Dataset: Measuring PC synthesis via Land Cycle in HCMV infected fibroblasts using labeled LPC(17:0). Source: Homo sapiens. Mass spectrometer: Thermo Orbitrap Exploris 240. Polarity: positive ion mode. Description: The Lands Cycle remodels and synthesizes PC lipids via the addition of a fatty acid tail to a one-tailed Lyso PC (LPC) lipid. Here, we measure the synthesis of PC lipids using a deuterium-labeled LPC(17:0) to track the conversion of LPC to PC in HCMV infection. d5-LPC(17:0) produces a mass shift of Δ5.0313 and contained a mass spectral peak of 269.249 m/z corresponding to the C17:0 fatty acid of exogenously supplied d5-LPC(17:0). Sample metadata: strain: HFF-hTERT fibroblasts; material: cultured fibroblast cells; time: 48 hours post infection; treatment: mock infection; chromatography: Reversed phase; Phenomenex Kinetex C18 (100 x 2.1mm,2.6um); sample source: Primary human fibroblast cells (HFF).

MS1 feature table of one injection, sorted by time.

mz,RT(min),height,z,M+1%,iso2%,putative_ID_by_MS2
738.5435,7.66,7.3e6,1,43,-,C42H77NO7P+
552.5348,7.68,1.3e6,1,42,-,Cer 35:1;O2; C35H69NO3 [M+H]+
778.5356,7.68,8.8e5,-,-,-,
756.5541,7.69,4.6e6,1,50,-,
534.5242,7.69,3.2e6,1,41,-,C35H68NO2+
268.2998,7.69,1.2e6,-,-,-,
732.5538,7.70,3.1e7,1,45,-,
737.5851,7.70,1.1e7,1,45,12,
754.5359,7.70,4.7e6,1,47,-,
718.5745,7.70,4.5e6,1,52,-,C40H80NO7P [M+H]+
747.6371,7.70,2.0e6,-,-,-,C42H87N2O6P [M+H]+
1122.7866,7.70,9.2e5,1,62,-,
803.6319,7.71,1.4e7,1,53,-,
782.6056,7.71,1.1e6,1,46,-,
1511.1805,7.71,9.6e5,-,-,-,
1464.0993,7.71,8.8e5,1,95,-,
759.6089,7.71,8.1e5,-,-,-,
820.6203,7.71,8.1e5,1,38,-,
1144.7686,7.71,7.6e5,1,89,-,
824.6162,7.72,5.2e6,1,56,21,C47H87NO8P+
1108.7718,7.72,1.4e6,1,74,-,
1130.7526,7.72,1.1e6,1,70,-,
591.5346,7.72,7.0e5,1,55,-,
764.6395,7.73,9.2e6,1,46,12,
726.5434,7.73,6.1e6,1,49,-,
836.6160,7.73,4.4e6,1,50,-,
537.5352,7.73,3.2e6,1,31,-,C34H69N2O2+
809.6528,7.73,1.5e6,1,64,-,
779.6318,7.74,1.7e8,1,48,13,
774.6007,7.74,1.4e8,1,51,14,
778.6257,7.74,7.2e6,-,-,-,
758.6055,7.74,1.8e6,-,-,-,
797.6525,7.74,1.8e6,1,61,25,C46H90N2O6P+
748.5272,7.74,1.3e6,1,43,-,
638.6555,7.74,6.8e5,-,-,-,
702.5432,7.75,1.1e7,1,44,10,C39H76NO7P [M+H]+
720.5900,7.75,6.6e6,1,54,11,
796.5826,7.75,6.2e6,1,50,-,
611.1848,7.75,1.4e6,1,56,31,
864.5701,7.75,6.5e5,1,51,-,
764.5583,7.76,2.6e6,1,47,-,C44H79NO7P+
724.5253,7.76,2.6e6,1,40,-,C39H76NO7P [M+Na]+
610.1843,7.76,2.2e6,-,-,-,
1134.7868,7.77,5.2e6,1,72,28,
1156.7686,7.77,3.9e6,1,89,33,
829.6474,7.77,1.2e6,-,-,-,
614.5353,7.78,9.5e6,1,38,10,C36H68O6 [M+NH4]+
698.6293,7.79,7.1e6,1,48,11,
759.6363,7.79,2.8e6,1,55,-,C43H87N2O6P [M+H]+
619.4908,7.79,1.8e6,1,37,-,
453.3936,7.79,1.6e6,1,25,-,
684.6134,7.79,1.4e6,1,45,12,
812.6163,7.80,1.5e7,-,-,-,C46H86NO8P [M+H]+
758.5694,7.80,5.6e6,-,-,-,C42H81NO8P+
744.5902,7.80,5.0e6,1,54,-,
802.6202,7.80,4.8e6,-,-,-,
830.6512,7.80,6.7e5,-,-,-,
780.5542,7.81,1.2e6,1,45,-,
720.5539,7.83,1.2e6,1,51,-,
800.6162,7.84,2.2e7,1,65,-,
813.6196,7.84,8.1e6,-,-,-,
785.6529,7.84,6.9e6,-,-,-,C45H90N2O6P+
728.5590,7.84,4.5e6,1,46,-,
750.5407,7.84,1.5e6,1,45,-,C41H78NNaO7P+
818.6511,7.84,1.3e6,-,-,-,
822.5983,7.84,1.2e6,1,62,-,C45H86NNaO8P+
554.5506,7.85,4.9e6,1,40,8,
776.5606,7.85,2.9e6,1,53,-,C45H79NO7P+
798.5420,7.85,1.1e6,1,46,-,
576.5328,7.87,8.7e5,1,42,-,
762.5423,7.88,8.3e5,-,-,-,
586.5040,7.90,2.8e7,1,40,8,C34H64O6 [M+NH4]+
670.5979,7.90,2.2e7,1,47,11,
746.6056,7.90,1.8e7,1,49,13,
425.3625,7.90,7.6e6,1,26,5,C26H49O4+
591.4593,7.90,5.7e6,1,42,7,
656.5823,7.90,4.1e6,1,52,9,
628.5509,7.90,3.1e6,1,41,11,
774.5407,7.90,2.1e6,1,52,-,
823.6685,7.90,1.1e6,1,61,18,
613.5149,7.90,9.2e5,1,27,-,
762.6007,7.91,2.2e7,1,50,13,
767.6321,7.91,1.3e7,1,47,14,
805.6476,7.91,7.3e6,1,49,12,
752.5590,7.91,7.3e6,1,50,-,
397.3313,7.91,6.7e6,1,29,4,C24H45O4+
770.6051,7.91,2.0e6,1,51,-,
607.4337,7.91,7.0e5,1,41,-,
862.6319,7.91,7.0e5,1,55,-,
770.5693,7.92,1.1e7,1,46,-,
786.6545,7.92,3.2e6,-,-,-,
792.5510,7.92,2.5e6,1,48,-,
817.6476,7.92,2.2e6,-,-,-,
369.2999,7.92,1.9e6,1,21,-,C22H41O4+
605.5501,7.92,7.2e5,1,58,-,
768.5517,7.93,5.9e6,1,43,-,
1136.8021,7.93,1.7e6,1,57,23,
566.5506,7.93,1.5e6,1,44,-,Cer 36:1;O2; C36H71NO3 [M+H]+
1158.7837,7.93,1.4e6,1,55,25,
1361.8645,7.93,1.0e6,1,62,35,
790.5329,7.93,9.1e5,1,43,-,
1339.8819,7.93,7.3e5,1,77,39,
946.7184,7.93,7.0e5,1,48,-,
746.5696,7.94,2.7e7,1,49,-,C41H81NO8P+
548.5399,7.94,2.9e6,1,35,9,C36H70NO2+
796.6211,7.94,2.8e6,1,50,-,
1492.1319,7.94,7.4e5,1,84,72,
1144.7690,7.94,6.7e5,1,71,-,
850.6314,7.94,6.7e5,1,70,22,
1122.7866,7.95,1.1e6,1,56,22,
811.6686,7.96,1.3e7,1,49,15,SM 42:3;O2; C47H91N2O6P [M+H]+
838.6319,7.96,4.8e6,1,54,-,
772.6213,7.96,4.5e6,1,48,-,PC O-36:2; C44H86NO7P [M+H]+
761.6524,7.96,1.3e6,1,54,-,
766.5751,7.96,1.2e6,1,43,-,
793.6476,7.97,1.2e7,1,51,13,
740.5591,7.97,3.0e6,1,48,-,C42H79NO7P+
826.6320,7.97,2.4e6,1,69,-,C47H89NO8P+
833.6496,7.97,1.2e6,1,61,-,C47H91N2NaO6P+
788.6162,7.98,9.7e7,1,50,14,
778.5749,7.98,1.5e6,1,57,-,
972.7342,7.98,1.5e6,1,76,25,Hex2Cer 42:2;O2; C54H101NO13 [M+H]+
716.5589,7.99,3.0e6,1,50,-,C40H78NO7P [M+H]+
994.7162,7.99,1.1e6,1,62,-,
662.6080,7.99,1.1e6,1,37,-,C42H80NO4+
800.5587,7.99,6.6e5,-,-,-,
810.5984,8.00,6.1e6,1,56,-,C44H86NNaO8P+
738.5409,8.00,1.0e6,1,46,-,C40H78NNaO7P+
878.5853,8.00,8.0e5,1,53,15,
523.5196,8.01,1.7e6,1,42,9,C33H67N2O2+
734.6057,8.01,1.5e6,1,48,-,C41H84NO7P [M+H]+
794.5672,8.01,8.6e5,1,48,-,
773.6537,8.03,1.2e6,1,49,-,C44H90N2O6P+
787.6689,8.04,3.9e6,-,-,-,
806.5671,8.05,7.3e5,1,46,-,
814.6320,8.08,1.4e7,1,52,16,
799.6687,8.08,1.2e7,1,51,-,
821.6494,8.08,1.3e6,1,50,-,C46H91N2O6P [M+Na]+
754.5748,8.09,3.9e6,1,46,-,C43H81NO7P+
568.5663,8.09,1.4e6,1,29,-,Cer 36:0;O2; C36H73NO3 [M+H]+
668.6189,8.09,7.6e5,1,49,12,
776.5580,8.10,1.5e6,1,46,-,C43H80NNaO7P+
589.4803,8.10,8.9e5,1,35,-,
584.5249,8.10,8.7e5,1,59,-,
742.5744,8.11,6.5e5,1,45,-,
684.2030,8.14,2.1e6,1,60,49,
1136.8026,8.15,4.0e6,1,70,27,
1158.7843,8.15,2.8e6,1,69,30,
760.6212,8.15,1.4e6,1,52,14,
819.6634,8.15,1.4e6,1,56,-,
831.6636,8.15,9.9e5,-,-,-,
780.5906,8.19,8.5e5,1,50,-,C45H83NO7P+
663.4536,8.21,3.7e7,1,46,11,
764.5743,8.21,2.1e7,1,53,15,
680.4803,8.21,8.5e6,1,48,11,
750.5588,8.21,5.7e6,1,54,23,
685.4356,8.21,3.6e6,1,40,11,
730.5746,8.21,2.5e6,1,45,-,C41H81NO7P+
722.5274,8.21,2.2e6,1,52,12,
825.6847,8.21,1.6e6,1,59,-,
736.5430,8.21,1.2e6,1,48,13,
707.4910,8.21,8.2e5,1,37,-,
610.5406,8.21,7.8e5,-,-,-,
1342.9265,8.21,7.6e5,1,79,29,
775.6681,8.21,6.6e5,-,-,-,C44H91N2O6P [M+H]+
784.6660,8.23,8.4e5,1,41,-,
565.5667,8.24,3.3e6,1,38,7,C36H73N2O2+
806.6489,8.24,9.9e5,-,-,-,
666.6871,8.24,9.0e5,1,46,-,
802.6331,8.25,4.4e6,1,58,17,C45H88NO8P [M+H]+
807.6636,8.25,2.8e6,1,51,-,
852.6477,8.25,7.2e5,-,-,-,
798.6368,8.25,6.9e5,1,49,-,
694.6344,8.25,6.7e5,1,50,-,
787.6689,8.26,1.0e7,1,51,-,
840.6477,8.26,2.1e6,1,55,18,
801.6845,8.27,1.4e7,1,50,16,
823.6661,8.27,2.2e6,1,46,-,
798.6009,8.27,1.8e6,1,52,-,
809.6481,8.27,1.3e6,1,42,-,
832.6639,8.29,2.2e6,1,52,-,
810.6821,8.29,2.0e6,1,48,15,
748.6214,8.29,1.2e6,1,52,16,
828.6478,8.30,1.8e6,-,-,-,C47H90NO8P [M+H]+
813.6844,8.31,4.7e7,1,53,-,
835.6662,8.32,7.2e6,1,55,-,C47H93N2NaO6P+
768.5901,8.32,1.3e6,1,53,-,C44H83NO7P+
829.6502,8.33,9.8e5,-,-,-,
598.5405,8.33,9.3e5,1,43,11,
903.6537,8.33,8.2e5,1,60,-,
603.4961,8.33,7.3e5,1,36,7,
756.5902,8.33,7.1e5,1,56,-,
682.6346,8.33,7.0e5,1,55,16,
974.7500,8.36,1.4e6,1,62,23,Hex2Cer 42:1;O2; C54H103NO13 [M+H]+
996.7318,8.36,9.2e5,1,69,21,
774.6370,8.37,1.0e6,-,-,-,C44H89NO7P+
866.6632,8.39,8.9e5,1,61,-,
614.5354,8.41,1.7e7,1,38,8,C36H68O6 [M+NH4]+
698.6294,8.41,1.5e7,1,49,12,
619.4907,8.41,4.3e6,1,38,10,
425.3626,8.41,3.5e6,1,28,4,C26H49O4+
684.6138,8.41,2.9e6,1,45,10,
397.3314,8.41,2.0e6,1,27,4,C24H45O4+
656.5825,8.41,1.9e6,1,43,10,
453.3938,8.42,2.4e6,1,36,5,C28H53O4+
800.6168,8.44,6.9e5,-,-,-,C45H87NO8P+
834.6801,8.45,7.4e5,-,-,-,
642.5665,8.46,5.1e6,1,43,10,
726.6609,8.46,3.6e6,1,51,13,
789.6846,8.46,2.8e6,1,57,13,SM 40:0;O2; C45H93N2O6P [M+H]+
816.6508,8.46,1.9e6,-,-,-,PC 38:1; C46H90NO8P [M+H]+
839.7003,8.46,1.7e6,1,56,-,
647.5222,8.46,1.1e6,1,47,12,
712.6453,8.46,6.5e5,1,59,-,
586.5405,8.47,1.8e6,1,34,8,
551.5034,8.49,3.1e6,1,39,9,C35H67O4+
591.4959,8.49,2.1e6,1,41,9,
670.6345,8.49,2.0e6,1,50,10,
817.6527,8.49,9.6e5,-,-,-,
602.5871,8.49,8.3e5,1,42,13,C40H76NO2+
815.6999,8.50,1.7e7,1,52,15,
837.6820,8.51,2.8e6,1,51,-,C47H95N2O6P [M+Na]+
551.5510,8.51,2.2e6,1,40,8,
652.6717,8.51,9.3e5,1,53,13,
758.2221,8.53,1.9e6,1,70,57,
662.6084,8.53,1.6e6,1,43,11,C42H80NO4+
827.7002,8.57,4.5e6,1,56,-,
612.5563,8.57,2.9e6,1,43,9,DG 34:1; C37H70O5 [M+NH4]+
696.6503,8.57,2.1e6,1,53,13,
617.5116,8.57,2.1e6,1,40,9,
842.6636,8.58,1.4e6,1,52,-,PC 40:2; C48H92NO8P [M+H]+
577.5190,8.58,1.3e6,1,46,-,C37H69O4+
646.6135,8.59,2.4e6,1,46,11,C42H79NO3 [M+H]+
628.6027,8.60,2.0e6,1,45,11,C42H78NO2+
668.5958,8.60,1.1e6,1,44,-,
747.7343,8.60,9.8e5,1,52,15,
812.6978,8.68,1.6e6,-,-,-,HexCer 42:1;O2; C48H93NO8 [M+H]+
834.6796,8.68,1.6e6,1,50,15,
638.5720,8.68,1.2e6,1,46,12,
643.5275,8.68,7.2e5,1,48,14,
722.6662,8.69,7.4e5,1,52,15,
600.5564,8.70,1.5e6,1,42,9,DG 33:0; C36H70O5 [M+NH4]+
684.6503,8.70,1.1e6,1,48,12,
605.5117,8.71,1.3e6,1,42,9,
616.6028,8.71,1.2e6,1,46,11,C41H78NO2+
634.6134,8.71,1.2e6,1,51,11,Cer 41:2;O2; C41H79NO3 [M+H]+
565.5191,8.71,9.8e5,1,44,10,
803.7003,8.72,1.8e6,1,54,17,C46H95N2O6P [M+H]+
593.5982,8.72,8.6e5,1,48,8,C38H77N2O2+
815.7002,8.73,1.3e7,1,52,-,
829.7158,8.73,3.1e6,1,52,17,
837.6817,8.74,2.0e6,1,51,-,C47H95N2O6P [M+Na]+
626.5720,8.81,8.7e5,1,41,11,DG 35:1; C38H72O5 [M+NH4]+
631.5273,8.81,6.5e5,1,47,13,
841.7159,8.82,2.6e6,1,54,-,
636.6291,8.87,1.5e6,1,45,11,
721.5955,8.87,8.3e5,1,40,11,
604.6028,8.88,2.1e6,1,48,10,C40H78NO2+
622.6134,8.88,1.9e6,1,45,9,Cer 40:1;O2; C40H79NO3 [M+H]+
644.5953,8.88,9.6e5,1,52,12,
723.7340,8.88,6.9e5,1,52,13,
647.5221,8.90,2.4e6,1,43,8,
453.3938,8.90,9.8e5,1,31,6,C28H53O4+
642.5667,8.91,9.5e6,1,40,9,
726.6607,8.91,7.4e6,1,48,13,
712.6452,8.91,1.7e6,1,44,13,
832.2407,8.91,1.2e6,1,74,60,
684.6137,8.91,1.1e6,1,46,9,
481.4251,8.91,6.8e5,1,35,-,C30H57O4+
648.6288,8.93,9.6e6,1,48,11,Cer 42:2;O2; C42H81NO3 [M+H]+
630.6182,8.93,8.7e6,1,46,10,
670.6129,8.93,3.9e6,1,44,12,
749.7496,8.93,2.8e6,1,52,15,
817.7152,8.95,2.2e6,1,48,14,
614.5717,8.96,9.4e6,1,41,10,
698.6657,8.96,9.2e6,1,48,11,
684.6500,8.96,1.4e6,1,48,13,
656.6185,8.96,1.1e6,1,40,10,
579.5345,8.97,2.1e7,1,40,10,C37H71O4+
619.5270,8.97,1.1e7,1,39,8,
341.3050,8.97,1.4e6,1,20,-,C21H41O3+
1216.0652,8.97,1.3e6,1,85,37,
313.2737,8.97,7.4e5,1,22,-,C19H37O3+
843.7312,8.99,7.9e5,1,57,-,SM 44:1;O2; C49H99N2O6P [M+H]+
624.6290,9.03,8.3e5,1,41,10,Cer 40:0;O2; C40H81NO3 [M+H]+
640.5877,9.04,9.8e5,1,46,10,C39H78NO5+
645.5429,9.04,7.3e5,1,43,8,
724.6817,9.04,6.6e5,1,49,12,
670.5977,9.08,2.8e6,1,47,10,C40H80NO6+
754.6922,9.08,1.7e6,1,54,13,C46H92NO6+
675.5536,9.08,6.9e5,1,47,11,
650.6447,9.10,3.4e6,1,47,12,
618.6184,9.10,1.2e6,1,37,13,C41H80NO2+
636.6291,9.10,1.1e6,1,43,10,Cer 41:1;O2; C41H81NO3 [M+H]+
672.6268,9.10,8.1e5,1,43,-,
751.7656,9.10,6.5e5,1,53,12,
662.6449,9.15,6.8e5,1,44,12,
638.6448,9.27,7.1e5,1,44,11,
650.6447,9.33,5.5e6,1,49,12,Cer 42:1;O2; C42H83NO3 [M+H]+
632.6340,9.33,5.1e6,1,46,11,C42H82NO2+
672.6266,9.33,3.0e6,1,45,12,
751.7654,9.33,1.9e6,1,56,14,
676.6606,9.38,9.8e5,1,50,11,Cer 44:2;O2; C44H85NO3 [M+H]+
658.6495,9.38,6.8e5,1,52,11,C44H84NO2+
675.5535,9.39,1.2e6,1,43,11,
670.5978,9.40,6.0e6,1,44,10,
754.6919,9.40,4.5e6,1,52,13,C46H92NO6+
740.6764,9.40,1.1e6,-,-,-,
607.5656,9.43,7.0e7,1,43,10,C39H75O4+
726.6968,9.43,4.0e7,1,52,13,C45H92NO5+
642.6029,9.43,3.6e7,1,43,10,
1272.1278,9.43,8.8e6,1,89,38,
341.3050,9.43,7.5e6,1,21,2,C21H41O3+
712.6813,9.43,7.0e6,1,48,13,
684.6499,9.43,4.8e6,1,42,10,
1267.1727,9.43,2.4e6,1,89,34,
698.6655,9.43,2.0e6,1,37,11,
770.7042,9.43,1.4e6,1,50,11,
669.6137,9.43,1.2e6,1,32,7,
625.5767,9.43,1.1e6,1,45,11,
647.5582,9.44,2.3e7,1,42,9,
715.5461,9.44,1.2e6,1,43,10,
663.5324,9.44,1.1e6,1,48,13,
652.6602,9.49,1.2e6,1,44,12,Cer 42:0;O2; C42H85NO3 [M+H]+
698.6296,9.63,1.9e6,1,43,11,C42H84NO6+
782.7236,9.63,1.1e6,1,57,16,
647.4589,9.67,1.6e6,1,48,10,
698.6295,9.87,3.2e6,1,45,12,
782.7234,9.87,2.2e6,1,56,16,
703.5849,9.87,7.7e5,1,48,12,
647.4588,9.95,4.3e6,1,49,11,
726.6609,10.36,1.5e6,1,47,13,C44H88NO6+
810.7547,10.36,9.6e5,1,54,17,
754.6922,10.81,7.0e5,1,46,15,C46H92NO6+
978.8482,11.23,7.8e5,1,66,29,
894.7545,11.24,1.2e6,1,59,22,
880.7177,11.29,2.2e6,1,66,20,
964.8105,11.29,1.3e6,1,76,25,
794.7234,11.40,6.9e5,1,49,17,
870.7546,11.46,7.8e5,1,63,-,TG 52:5; C55H96O6 [M+NH4]+
820.7390,11.50,1.1e6,1,61,20,TG 48:2; C51H94O6 [M+NH4]+
904.8326,11.50,9.5e5,1,69,23,C57H110NO6+
966.8483,11.52,7.2e5,1,69,26,
896.7701,11.53,5.0e6,1,62,21,TG 54:6; C57H98O6 [M+NH4]+
980.8638,11.53,3.1e6,1,74,25,
901.7254,11.53,1.4e6,1,59,24,
846.7547,11.64,9.2e5,1,65,21,TG 50:3; C53H96O6 [M+NH4]+
930.8482,11.64,7.5e5,-,-,-,
956.8637,11.73,3.2e6,1,72,26,
918.8482,11.73,1.0e6,1,62,20,
942.8482,11.73,8.4e5,1,66,-,
872.7701,11.74,4.0e6,1,64,21,
877.7255,11.74,1.2e6,1,57,20,
834.7546,11.74,1.0e6,1,64,-,TG 49:2; C52H96O6 [M+NH4]+
796.7389,11.74,8.3e5,1,47,17,TG 46:0; C49H94O6 [M+NH4]+
880.8328,11.74,6.8e5,1,61,18,
798.7124,11.79,1.8e6,1,65,17,
714.6185,11.80,1.8e6,1,53,13,
719.5738,11.80,9.2e5,1,57,17,
860.7701,11.83,1.0e6,1,66,26,TG 51:3; C54H98O6 [M+NH4]+
898.7856,11.84,6.7e6,1,60,21,
982.8793,11.84,4.7e6,1,67,24,
822.7545,11.84,2.6e6,1,66,19,TG 48:1; C51H96O6 [M+NH4]+
906.8482,11.84,2.4e6,1,57,21,
903.7410,11.84,1.6e6,1,64,21,
968.8637,11.84,1.2e6,1,65,-,
827.7099,11.84,6.6e5,1,58,17,
369.3516,11.88,1.7e6,1,30,4,
645.5580,11.88,1.6e6,1,51,12,
724.6966,11.88,9.4e5,1,53,16,
774.7123,11.90,1.4e6,1,56,17,
690.6184,11.90,1.2e6,1,52,-,
695.5737,11.90,8.4e5,1,54,13,
848.7702,11.94,4.8e6,1,61,18,
932.8639,11.94,4.2e6,1,69,24,
853.7257,11.94,1.2e6,1,61,19,
918.8481,11.94,9.0e5,1,74,-,C58H112NO6+
666.6184,12.01,1.4e6,1,48,14,
750.7123,12.01,1.3e6,1,57,15,
671.5737,12.01,1.3e6,1,54,14,
944.8637,12.04,8.1e5,1,63,-,
874.7858,12.05,5.6e6,1,62,19,
958.8794,12.05,3.8e6,1,66,23,
879.7411,12.05,1.5e6,1,65,19,
836.7702,12.05,1.2e6,1,66,26,TG 49:1; C52H98O6 [M+NH4]+
920.8638,12.08,9.4e5,1,65,26,
900.8013,12.13,6.0e6,1,62,20,
984.8949,12.13,4.0e6,1,69,26,
862.7858,12.13,2.2e6,1,65,21,
946.8794,12.13,1.8e6,1,67,24,
970.8794,12.13,9.4e5,1,70,-,
905.7566,12.14,1.5e6,1,64,22,
824.7701,12.19,1.8e6,1,58,18,
908.8639,12.19,1.5e6,1,67,20,
972.8946,12.24,7.5e5,1,79,-,
888.8014,12.25,1.2e6,1,60,23,
850.7859,12.27,6.2e6,1,56,20,
855.7412,12.27,1.4e6,1,65,21,
934.8795,12.28,4.8e6,1,68,20,
920.8640,12.28,1.0e6,1,63,-,
